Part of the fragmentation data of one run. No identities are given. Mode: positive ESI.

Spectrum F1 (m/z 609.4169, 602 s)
117.0957 / 4, 380.2495 / 3, 389.2524 / 5, 409.2701 / 3, 438.2910 / 3, 447.2946 / 6, 467.3119 / 3, 505.3361 / 6, 563.3785 / 4, 609.4156 / 100

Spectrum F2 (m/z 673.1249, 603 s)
117.0962 / 4, 389.2541 / 4, 417.2666 / 3, 447.2953 / 5, 475.3083 / 3, 505.3356 / 4, 563.3774 / 3, 621.4202 / 4, 671.4423 / 4, 673.1242 / 100

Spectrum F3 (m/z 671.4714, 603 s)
117.0964 / 20, 389.2506 / 22, 447.2955 / 31, 505.3379 / 27, 563.3770 / 29, 621.4217 / 23, 668.1177 / 68, 668.4531 / 100, 668.7861 / 55, 669.1216 / 31

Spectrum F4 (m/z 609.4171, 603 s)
117.0964 / 3, 380.2503 / 3, 389.2550 / 5, 409.2715 / 3, 438.2922 / 3, 447.2956 / 5, 467.3138 / 3, 505.3383 / 5, 563.3792 / 5, 609.4176 / 100

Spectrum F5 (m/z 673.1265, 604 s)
117.0959 / 3, 389.2544 / 3, 417.2683 / 3, 446.2894 / 3, 447.2967 / 5, 505.3371 / 4, 563.3795 / 4, 621.4211 / 4, 671.4439 / 3, 673.1266 / 100

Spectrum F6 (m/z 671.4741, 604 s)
117.0957 / 50, 175.1376 / 41, 389.2535 / 50, 447.2957 / 56, 505.3388 / 62, 563.3802 / 45, 621.4226 / 50, 668.1185 / 69, 668.4527 / 100, 668.7881 / 59

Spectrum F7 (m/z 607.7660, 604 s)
175.1378 / 40, 380.2493 / 35, 389.2540 / 74, 409.2704 / 51, 438.2924 / 46, 447.2969 / 100, 467.3122 / 47, 496.3325 / 37, 505.3374 / 83, 563.3812 / 73

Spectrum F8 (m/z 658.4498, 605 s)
117.0959 / 4, 389.2545 / 3, 447.2963 / 5, 453.2965 / 3, 482.3169 / 3, 505.3383 / 4, 563.3788 / 4, 621.4214 / 4, 651.4321 / 3, 658.4501 / 100

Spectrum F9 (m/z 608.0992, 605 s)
117.0958 / 47, 380.2502 / 47, 389.2542 / 87, 409.2700 / 48, 438.2918 / 52, 447.2960 / 100, 467.3128 / 46, 496.3342 / 42, 505.3361 / 93, 563.3811 / 76

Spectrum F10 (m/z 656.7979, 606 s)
117.0960 / 38, 389.2543 / 41, 419.2658 / 36, 447.2964 / 50, 505.3387 / 42, 621.4208 / 39, 653.4421 / 86, 653.7770 / 100, 654.1118 / 55, 654.4465 / 38

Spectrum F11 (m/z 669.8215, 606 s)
117.0959 / 44, 389.2544 / 51, 446.2890 / 45, 447.2951 / 70, 505.3370 / 60, 563.3785 / 50, 621.4203 / 55, 667.4465 / 93, 667.7816 / 100, 668.1184 / 94

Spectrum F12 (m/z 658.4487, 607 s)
117.0957 / 3, 389.2539 / 3, 419.2639 / 3, 447.2961 / 5, 453.2967 / 3, 505.3376 / 4, 563.3788 / 4, 621.4205 / 4, 651.4303 / 3, 658.4487 / 100

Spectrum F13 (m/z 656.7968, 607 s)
117.0962 / 70, 389.2529 / 76, 447.2957 / 96, 477.3051 / 64, 505.3382 / 87, 563.3779 / 67, 621.4205 / 73, 651.4311 / 64, 653.4402 / 62, 653.7764 / 100

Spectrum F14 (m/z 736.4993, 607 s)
117.0957 / 4, 157.1274 / 2, 175.1369 / 3, 389.2530 / 3, 447.2957 / 2, 505.3332 / 3, 512.3275 / 3, 621.4191 / 2, 679.4597 / 3, 736.4988 / 100

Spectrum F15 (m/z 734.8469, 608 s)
117.0960 / 33, 157.1275 / 22, 175.1377 / 29, 447.2959 / 23, 679.4606 / 22, 731.1556 / 55, 731.4903 / 100, 731.8242 / 96, 732.1578 / 49, 732.4933 / 26

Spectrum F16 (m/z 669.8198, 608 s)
117.0961 / 32, 389.2523 / 35, 417.2688 / 29, 447.2946 / 47, 505.3369 / 39, 563.3785 / 29, 621.4213 / 32, 667.4453 / 99, 667.7798 / 100, 668.1148 / 84

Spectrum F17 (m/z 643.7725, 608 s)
375.2382 / 3, 389.2502 / 4, 447.2948 / 5, 460.3037 / 3, 505.3354 / 4, 563.3761 / 3, 621.4182 / 4, 641.1874 / 4, 641.4353 / 4, 643.7723 / 100

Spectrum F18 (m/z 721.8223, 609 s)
117.0959 / 4, 175.1362 / 2, 389.2508 / 2, 432.2744 / 2, 447.2941 / 2, 490.3155 / 2, 505.3341 / 2, 563.3745 / 2, 679.4591 / 3, 721.8221 / 100

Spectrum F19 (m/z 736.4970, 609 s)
117.0958 / 4, 175.1374 / 3, 389.2534 / 3, 447.2938 / 3, 483.3056 / 3, 505.3355 / 3, 563.3766 / 3, 621.4200 / 3, 679.4612 / 3, 736.4971 / 100

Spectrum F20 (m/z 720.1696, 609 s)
117.0951 / 28, 175.1370 / 27, 447.2945 / 25, 563.3777 / 19, 679.4626 / 20, 716.4769 / 36, 716.8132 / 88, 717.1495 / 100, 717.4847 / 63, 717.8179 / 26

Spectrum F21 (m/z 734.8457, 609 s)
117.0956 / 45, 175.1366 / 33, 447.2952 / 41, 505.3360 / 35, 621.4191 / 32, 679.4622 / 30, 731.1542 / 60, 731.4906 / 100, 731.8235 / 66, 732.1562 / 31

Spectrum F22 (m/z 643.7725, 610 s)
117.0958 / 3, 389.2537 / 4, 431.2809 / 3, 433.2791 / 3, 438.2896 / 3, 447.2949 / 4, 505.3365 / 4, 563.3771 / 3, 621.4197 / 4, 643.7725 / 100

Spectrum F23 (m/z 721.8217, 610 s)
99.0857 / 3, 117.0964 / 3, 175.1365 / 3, 447.2939 / 4, 505.3349 / 3, 519.3362 / 3, 563.3784 / 3, 621.4180 / 3, 679.4611 / 3, 721.8215 / 100

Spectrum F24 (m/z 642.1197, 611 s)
117.0952 / 73, 389.2523 / 83, 433.2780 / 76, 447.2945 / 100, 505.3352 / 64, 607.4038 / 65, 638.6712 / 66, 638.9247 / 77, 639.0977 / 79, 639.4329 / 66

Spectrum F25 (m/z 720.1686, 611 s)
117.0953 / 44, 175.1377 / 40, 447.2942 / 41, 505.3355 / 40, 563.3770 / 37, 679.4600 / 40, 716.4790 / 75, 716.8133 / 100, 717.1471 / 97, 717.4841 / 59

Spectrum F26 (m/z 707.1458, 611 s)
175.1373 / 3, 389.2527 / 3, 409.2666 / 3, 447.2931 / 4, 468.3020 / 3, 497.3214 / 3, 505.3344 / 3, 563.3774 / 3, 621.4166 / 3, 707.1461 / 100

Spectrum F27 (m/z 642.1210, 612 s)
117.0955 / 61, 389.2541 / 79, 433.2798 / 74, 447.2952 / 100, 491.3216 / 64, 505.3364 / 87, 549.3640 / 56, 563.3779 / 77, 607.4042 / 59, 621.4206 / 75

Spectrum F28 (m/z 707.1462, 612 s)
117.0958 / 3, 389.2535 / 3, 438.2899 / 2, 439.2826 / 3, 447.2946 / 4, 468.3016 / 3, 505.3376 / 3, 621.4200 / 3, 679.4617 / 2, 707.1473 / 100

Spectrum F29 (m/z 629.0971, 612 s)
389.2531 / 5, 409.2694 / 4, 438.2905 / 4, 447.2948 / 6, 467.3098 / 4, 505.3372 / 5, 563.3765 / 4, 621.4194 / 5, 627.4161 / 4, 629.0972 / 100

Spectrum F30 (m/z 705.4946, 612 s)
117.0957 / 47, 175.1368 / 43, 389.2543 / 36, 447.2932 / 37, 505.3365 / 37, 621.4191 / 40, 701.8039 / 39, 702.1373 / 99, 702.4749 / 100, 702.8074 / 47

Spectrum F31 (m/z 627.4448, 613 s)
389.2535 / 80, 438.2912 / 49, 447.2953 / 85, 467.3105 / 54, 505.3374 / 86, 563.3777 / 72, 621.4194 / 90, 624.0908 / 80, 624.4261 / 100, 624.7597 / 60

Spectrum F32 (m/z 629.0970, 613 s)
389.2538 / 5, 409.2692 / 4, 438.2912 / 4, 447.2949 / 7, 467.3110 / 3, 496.3327 / 3, 505.3357 / 5, 563.3794 / 5, 621.4183 / 6, 629.0980 / 100

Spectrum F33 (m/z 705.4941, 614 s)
117.0959 / 44, 175.1373 / 49, 447.2939 / 64, 505.3360 / 52, 563.3777 / 43, 621.4180 / 46, 679.4640 / 52, 702.1395 / 100, 702.4714 / 91, 702.8088 / 52

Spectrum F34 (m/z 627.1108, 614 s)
389.2535 / 81, 409.2695 / 57, 438.2910 / 60, 447.2951 / 100, 467.3115 / 50, 505.3371 / 83, 563.3788 / 69, 621.4211 / 84, 624.0916 / 52, 624.4240 / 51

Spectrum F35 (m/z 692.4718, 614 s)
117.0956 / 3, 389.2531 / 3, 417.2664 / 3, 446.2882 / 3, 447.2947 / 4, 475.3071 / 3, 505.3347 / 4, 621.4196 / 3, 679.4609 / 3, 692.4714 / 100

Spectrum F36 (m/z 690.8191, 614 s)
447.2939 / 60, 505.3362 / 57, 563.3772 / 50, 621.4209 / 44, 679.4618 / 45, 687.4655 / 86, 687.8005 / 100, 688.1354 / 66, 688.4667 / 67, 688.7169 / 53

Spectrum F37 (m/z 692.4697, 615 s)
117.0958 / 3, 389.2530 / 3, 446.2870 / 3, 447.2941 / 5, 475.3085 / 3, 505.3347 / 4, 563.3755 / 3, 621.4180 / 3, 679.4614 / 3, 692.4704 / 100

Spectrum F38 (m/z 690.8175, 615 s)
117.0953 / 52, 389.2523 / 50, 446.2857 / 49, 447.2943 / 62, 505.3365 / 53, 621.4185 / 49, 679.4598 / 52, 687.4631 / 76, 687.7991 / 100, 688.4649 / 61

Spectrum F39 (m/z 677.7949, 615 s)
117.0953 / 4, 389.2517 / 4, 447.2937 / 5, 482.3170 / 3, 505.3340 / 5, 674.9423 / 5, 675.1921 / 6, 675.4456 / 7, 675.6962 / 4, 677.7947 / 100

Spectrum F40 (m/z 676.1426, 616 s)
175.1379 / 25, 419.2633 / 25, 447.2930 / 32, 505.3354 / 28, 563.3768 / 25, 621.4183 / 28, 672.7881 / 67, 673.1222 / 100, 673.4559 / 60, 673.7891 / 38

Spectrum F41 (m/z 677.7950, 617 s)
117.0957 / 3, 389.2522 / 4, 447.2950 / 5, 453.2957 / 4, 505.3363 / 4, 563.3755 / 4, 621.4169 / 4, 675.1926 / 4, 675.4460 / 4, 677.7945 / 100

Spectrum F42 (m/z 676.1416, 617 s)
389.2542 / 52, 419.2625 / 44, 424.2727 / 41, 447.2935 / 57, 505.3353 / 50, 563.3760 / 51, 621.4197 / 46, 672.7889 / 64, 673.1236 / 100, 673.4529 / 55

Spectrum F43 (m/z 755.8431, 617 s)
99.0849 / 2, 117.0955 / 5, 157.1270 / 3, 439.2816 / 2, 447.2919 / 3, 497.3226 / 3, 621.4200 / 2, 679.4600 / 2, 737.5045 / 3, 755.8436 / 100

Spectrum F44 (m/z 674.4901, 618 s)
117.0955 / 67, 389.2538 / 62, 424.2748 / 73, 447.2941 / 86, 482.3156 / 60, 505.3355 / 64, 563.3771 / 64, 621.4167 / 68, 651.4294 / 61, 672.7890 / 100

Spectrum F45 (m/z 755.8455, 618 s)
99.0856 / 3, 117.0959 / 5, 157.1261 / 3, 175.1362 / 3, 447.2934 / 3, 512.3271 / 3, 621.4166 / 3, 679.4622 / 3, 737.4991 / 3, 755.8445 / 100

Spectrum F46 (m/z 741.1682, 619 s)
99.0852 / 3, 117.0946 / 4, 133.0905 / 3, 175.1366 / 3, 419.2632 / 2, 490.3156 / 3, 679.4607 / 3, 721.8207 / 2, 737.4988 / 4, 741.1694 / 100

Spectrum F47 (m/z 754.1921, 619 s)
99.0856 / 28, 117.0961 / 52, 175.1368 / 40, 447.2925 / 34, 737.5009 / 28, 750.5018 / 58, 750.8362 / 100, 751.1704 / 79, 751.5050 / 55, 751.8442 / 28

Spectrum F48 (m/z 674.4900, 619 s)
117.0956 / 75, 389.2528 / 67, 424.2748 / 73, 447.2936 / 100, 453.2943 / 78, 477.3049 / 67, 505.3345 / 83, 511.3374 / 66, 563.3768 / 87, 621.4201 / 78

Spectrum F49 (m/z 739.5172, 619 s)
117.0955 / 22, 175.1375 / 17, 447.2939 / 13, 505.3339 / 15, 735.8215 / 26, 736.1611 / 75, 736.4972 / 100, 736.8323 / 50, 737.1670 / 29, 737.4993 / 25

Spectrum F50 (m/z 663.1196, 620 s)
117.0954 / 4, 389.2537 / 4, 402.2628 / 3, 431.2832 / 4, 433.2785 / 4, 447.2944 / 5, 505.3361 / 4, 607.4013 / 4, 621.4178 / 4, 663.1194 / 100

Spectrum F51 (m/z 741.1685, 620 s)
99.0852 / 3, 117.0959 / 4, 175.1371 / 3, 447.2935 / 3, 461.2957 / 2, 490.3120 / 3, 505.3355 / 3, 621.4179 / 3, 737.4993 / 3, 741.1696 / 100

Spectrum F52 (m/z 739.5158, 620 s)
117.0956 / 37, 175.1370 / 24, 505.3358 / 25, 563.3775 / 23, 621.4164 / 24, 735.8257 / 47, 736.1609 / 89, 736.4954 / 100, 736.8314 / 58, 737.5005 / 35

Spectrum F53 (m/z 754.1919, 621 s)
117.0956 / 67, 175.1367 / 43, 447.2923 / 38, 505.3372 / 45, 512.3276 / 38, 621.4185 / 41, 737.4988 / 47, 750.5009 / 80, 750.8372 / 100, 751.1727 / 79

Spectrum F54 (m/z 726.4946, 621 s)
117.0955 / 4, 175.1374 / 3, 410.2623 / 3, 447.2952 / 3, 505.3347 / 3, 563.3775 / 3, 679.4608 / 2, 706.8108 / 3, 723.4906 / 3, 726.4940 / 100

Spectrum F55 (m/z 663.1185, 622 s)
117.0955 / 4, 389.2522 / 4, 402.2615 / 3, 431.2809 / 4, 433.2773 / 3, 447.2935 / 4, 491.3187 / 3, 505.3335 / 4, 621.4177 / 3, 663.1183 / 100

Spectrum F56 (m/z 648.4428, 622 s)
117.0955 / 5, 380.2476 / 4, 389.2524 / 6, 409.2679 / 5, 438.2895 / 6, 447.2947 / 8, 505.3352 / 7, 563.3771 / 6, 621.4172 / 7, 648.4432 / 100

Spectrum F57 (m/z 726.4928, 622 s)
117.0953 / 3, 175.1370 / 3, 410.2593 / 2, 439.2809 / 2, 447.2935 / 2, 468.3034 / 3, 497.3206 / 2, 563.3741 / 3, 679.4577 / 3, 726.4920 / 100

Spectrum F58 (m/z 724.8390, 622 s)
117.0953 / 36, 175.1364 / 23, 447.2917 / 25, 505.3337 / 25, 679.4584 / 24, 721.1485 / 23, 721.4857 / 78, 721.8195 / 100, 722.1547 / 61, 722.4872 / 36

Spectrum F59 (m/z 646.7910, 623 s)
389.2519 / 33, 447.2934 / 33, 467.3105 / 20, 505.3358 / 31, 563.3760 / 29, 621.4175 / 26, 643.4354 / 70, 643.7719 / 100, 644.1059 / 54, 644.4398 / 25

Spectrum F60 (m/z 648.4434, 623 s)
117.0954 / 4, 389.2537 / 6, 409.2706 / 6, 438.2899 / 5, 447.2939 / 8, 467.3106 / 5, 505.3357 / 7, 563.3770 / 6, 621.4180 / 7, 648.4434 / 100

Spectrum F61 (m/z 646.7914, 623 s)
389.2527 / 50, 409.2681 / 42, 438.2898 / 51, 447.2947 / 77, 505.3346 / 59, 563.3759 / 51, 621.4207 / 51, 643.4358 / 64, 643.7715 / 100, 644.1061 / 57

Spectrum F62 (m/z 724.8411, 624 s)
117.0955 / 48, 447.2935 / 43, 505.3343 / 47, 679.4623 / 41, 681.4431 / 35, 721.1498 / 46, 721.4854 / 100, 721.8208 / 90, 722.1528 / 62, 722.4854 / 33

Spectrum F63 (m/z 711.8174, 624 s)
117.0956 / 4, 409.2689 / 3, 417.2668 / 3, 446.2879 / 3, 447.2944 / 4, 475.3073 / 3, 505.3355 / 4, 563.3761 / 3, 679.4606 / 3, 711.8176 / 100

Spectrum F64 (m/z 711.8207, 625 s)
117.0964 / 3, 446.2886 / 3, 447.2956 / 5, 475.3105 / 4, 505.3374 / 4, 563.3798 / 3, 621.4227 / 3, 679.4651 / 3, 695.4597 / 3, 711.8217 / 100

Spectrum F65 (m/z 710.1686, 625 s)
117.0962 / 34, 175.1382 / 34, 447.2945 / 33, 505.3374 / 32, 621.4232 / 34, 679.4614 / 33, 706.8141 / 73, 707.1481 / 100, 707.4833 / 70, 707.8154 / 31

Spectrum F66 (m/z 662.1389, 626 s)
389.2554 / 80, 431.2828 / 78, 433.2811 / 80, 447.2971 / 100, 460.3050 / 70, 505.3388 / 86, 549.3644 / 67, 563.3784 / 85, 607.4050 / 67, 621.4219 / 87

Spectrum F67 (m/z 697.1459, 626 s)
117.0959 / 4, 389.2554 / 4, 447.2955 / 5, 453.2971 / 4, 505.3368 / 4, 621.4234 / 4, 677.4638 / 5, 677.7963 / 4, 679.4648 / 5, 697.1455 / 100

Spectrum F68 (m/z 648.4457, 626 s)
380.2496 / 4, 389.2549 / 5, 409.2702 / 5, 438.2912 / 4, 447.2958 / 6, 467.3125 / 4, 505.3379 / 6, 563.3795 / 5, 621.4222 / 6, 648.4463 / 100

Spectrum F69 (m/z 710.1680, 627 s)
117.0957 / 73, 389.2540 / 68, 446.2887 / 64, 447.2967 / 76, 505.3361 / 65, 563.3776 / 66, 679.4637 / 68, 706.8096 / 85, 707.1466 / 100, 707.4822 / 68

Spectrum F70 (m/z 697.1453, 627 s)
117.0959 / 4, 438.2910 / 4, 447.2964 / 4, 453.2974 / 4, 505.3372 / 4, 511.3385 / 3, 563.3804 / 4, 621.4216 / 3, 679.4642 / 4, 697.1448 / 100

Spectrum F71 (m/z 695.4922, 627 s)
175.1378 / 25, 447.2979 / 29, 453.2954 / 27, 505.3362 / 30, 621.4235 / 25, 679.4628 / 31, 692.1385 / 64, 692.4725 / 100, 692.8065 / 61, 693.1424 / 30

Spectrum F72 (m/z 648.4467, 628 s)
380.2503 / 3, 389.2544 / 4, 409.2702 / 4, 438.2909 / 4, 447.2964 / 6, 467.3134 / 4, 505.3378 / 5, 563.3808 / 5, 621.4214 / 6, 648.4465 / 100

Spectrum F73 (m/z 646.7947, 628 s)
117.0965 / 43, 380.2504 / 43, 389.2545 / 68, 409.2697 / 55, 438.2913 / 57, 447.2953 / 100, 467.3127 / 54, 505.3382 / 86, 563.3803 / 75, 621.4214 / 81

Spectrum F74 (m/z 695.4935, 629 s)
447.2959 / 60, 453.2975 / 52, 477.3062 / 50, 505.3386 / 53, 563.3781 / 53, 651.4313 / 49, 679.4647 / 54, 692.1371 / 68, 692.4725 / 100, 692.8090 / 64

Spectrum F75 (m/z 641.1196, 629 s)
117.0965 / 60, 380.2499 / 59, 389.2545 / 94, 409.2710 / 75, 438.2923 / 71, 447.2959 / 100, 467.3128 / 52, 505.3368 / 100, 563.3787 / 77, 621.4218 / 72

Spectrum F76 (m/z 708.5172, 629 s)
117.0966 / 75, 446.2902 / 71, 447.2957 / 88, 505.3370 / 76, 563.3777 / 67, 621.4183 / 63, 679.4613 / 69, 706.1440 / 97, 706.4750 / 97, 706.8124 / 100

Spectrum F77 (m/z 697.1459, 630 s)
409.2724 / 3, 419.2654 / 3, 447.2968 / 4, 453.2972 / 4, 482.3187 / 3, 505.3403 / 3, 621.4242 / 3, 651.4360 / 3, 679.4644 / 4, 697.1470 / 100

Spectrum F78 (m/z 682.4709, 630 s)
117.0965 / 5, 431.2841 / 4, 438.2947 / 4, 447.2971 / 5, 467.3115 / 4, 662.7903 / 7, 663.1240 / 6, 678.9556 / 6, 679.4608 / 7, 682.4709 / 100

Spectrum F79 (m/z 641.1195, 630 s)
117.0965 / 53, 175.1382 / 45, 389.2551 / 70, 409.2729 / 53, 438.2916 / 49, 447.2967 / 100, 467.3138 / 47, 505.3393 / 72, 563.3808 / 69, 621.4226 / 63

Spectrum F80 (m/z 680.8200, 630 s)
447.2966 / 20, 677.4659 / 69, 677.7111 / 26, 677.7979 / 100, 677.9641 / 19, 678.1306 / 58, 678.4592 / 67, 678.7010 / 42, 678.9523 / 37, 679.2061 / 23

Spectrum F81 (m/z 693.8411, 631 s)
117.0965 / 97, 389.2556 / 85, 409.2715 / 81, 424.2759 / 100, 447.2982 / 100, 453.2983 / 94, 467.3132 / 83, 505.3398 / 92, 563.3797 / 82, 679.4650 / 95

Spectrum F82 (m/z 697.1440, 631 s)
389.2530 / 3, 424.2750 / 3, 438.2923 / 3, 447.2946 / 4, 453.2963 / 3, 482.3186 / 3, 621.4211 / 3, 651.4305 / 3, 679.4628 / 3, 697.1442 / 100

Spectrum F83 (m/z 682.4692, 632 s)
117.0957 / 4, 389.2536 / 4, 402.2624 / 4, 409.2708 / 4, 431.2827 / 4, 447.2952 / 5, 505.3371 / 4, 678.9513 / 4, 679.4596 / 5, 682.4691 / 100

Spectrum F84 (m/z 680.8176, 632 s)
431.2840 / 38, 447.2959 / 49, 505.3364 / 38, 621.4194 / 44, 677.4615 / 96, 677.7983 / 100, 678.1325 / 58, 678.4567 / 80, 678.7026 / 62, 678.9519 / 56

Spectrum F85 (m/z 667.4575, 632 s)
409.2714 / 8, 447.2941 / 9, 467.3102 / 7, 505.3356 / 8, 621.4207 / 8, 648.1124 / 16, 648.4448 / 13, 648.7781 / 9, 664.1267 / 7, 667.4583 / 100

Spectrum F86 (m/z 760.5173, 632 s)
117.0960 / 3, 175.1376 / 3, 389.2536 / 3, 409.2710 / 3, 432.2752 / 3, 438.2895 / 3, 461.2939 / 3, 505.3354 / 2, 679.4630 / 3, 760.5186 / 100

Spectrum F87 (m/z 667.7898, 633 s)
389.2527 / 7, 409.2673 / 7, 447.2929 / 9, 467.3107 / 7, 505.3350 / 8, 563.3784 / 7, 621.4172 / 8, 648.1094 / 8, 648.4446 / 9, 667.7911 / 100

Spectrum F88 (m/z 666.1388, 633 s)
438.2898 / 12, 447.2941 / 14, 505.3362 / 11, 563.3744 / 12, 621.4202 / 13, 662.7842 / 60, 663.1193 / 100, 663.4520 / 59, 663.7886 / 25, 664.1213 / 11

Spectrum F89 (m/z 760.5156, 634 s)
117.0953 / 4, 175.1357 / 4, 233.1787 / 3, 447.2912 / 3, 461.2933 / 3, 490.3151 / 3, 519.3334 / 3, 563.3775 / 3, 621.4167 / 3, 760.5155 / 100

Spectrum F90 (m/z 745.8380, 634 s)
99.0856 / 3, 117.0955 / 4, 438.2880 / 3, 439.2822 / 3, 447.2921 / 3, 468.3001 / 3, 497.3224 / 3, 526.3428 / 4, 621.4173 / 3, 745.8406 / 100

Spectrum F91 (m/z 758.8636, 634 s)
117.0949 / 73, 175.1357 / 50, 447.2942 / 53, 490.3153 / 48, 679.4613 / 43, 737.5034 / 45, 755.1703 / 60, 755.5081 / 85, 755.8443 / 100, 756.1747 / 44

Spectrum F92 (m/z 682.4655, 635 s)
117.0960 / 3, 389.2522 / 3, 431.2822 / 4, 438.2894 / 4, 447.2935 / 4, 460.3022 / 3, 489.3225 / 4, 505.3334 / 3, 679.4609 / 4, 682.4657 / 100

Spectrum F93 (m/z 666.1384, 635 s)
389.2532 / 34, 438.2893 / 29, 447.2933 / 51, 467.3114 / 27, 505.3359 / 39, 563.3755 / 36, 621.4157 / 36, 662.7843 / 57, 663.1185 / 100, 663.4524 / 61

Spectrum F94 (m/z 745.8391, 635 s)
117.0952 / 4, 389.2513 / 3, 438.2915 / 3, 439.2785 / 3, 447.2936 / 3, 505.3355 / 3, 563.3745 / 3, 679.4617 / 3, 737.5040 / 3, 745.8400 / 100

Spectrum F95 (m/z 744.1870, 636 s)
117.0954 / 64, 175.1367 / 50, 439.2794 / 43, 505.3356 / 44, 621.4167 / 48, 737.5016 / 47, 740.4943 / 65, 740.8333 / 92, 741.1653 / 100, 741.5008 / 69

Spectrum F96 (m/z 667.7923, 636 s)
389.2544 / 6, 409.2696 / 5, 438.2905 / 6, 447.2950 / 7, 467.3107 / 6, 496.3326 / 5, 505.3358 / 6, 563.3779 / 6, 621.4196 / 6, 667.7921 / 100

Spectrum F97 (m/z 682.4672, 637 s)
402.2621 / 3, 431.2822 / 4, 433.2802 / 3, 447.2949 / 4, 460.3027 / 3, 489.3234 / 3, 505.3358 / 3, 665.4441 / 3, 679.4621 / 4, 682.4672 / 100

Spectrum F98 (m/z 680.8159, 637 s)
117.0958 / 99, 389.2528 / 95, 431.2822 / 92, 433.2792 / 97, 447.2947 / 100, 505.3358 / 93, 549.3624 / 79, 563.3773 / 89, 621.4194 / 86, 665.4449 / 94

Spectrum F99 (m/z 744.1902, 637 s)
117.0953 / 85, 175.1373 / 69, 447.2937 / 70, 468.3026 / 65, 497.3216 / 66, 679.4630 / 61, 740.4938 / 73, 740.8348 / 100, 741.1693 / 91, 741.4974 / 69

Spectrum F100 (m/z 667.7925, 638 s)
389.2542 / 6, 409.2699 / 5, 438.2902 / 5, 447.2952 / 7, 467.3128 / 5, 496.3329 / 4, 505.3359 / 5, 563.3784 / 6, 621.4198 / 6, 667.7929 / 100

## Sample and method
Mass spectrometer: impact
Preparation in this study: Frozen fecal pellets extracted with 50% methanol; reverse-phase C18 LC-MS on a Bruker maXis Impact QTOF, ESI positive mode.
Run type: pooled QC
Method: LC-MS C18 positive ESI, maXis Impact
Repository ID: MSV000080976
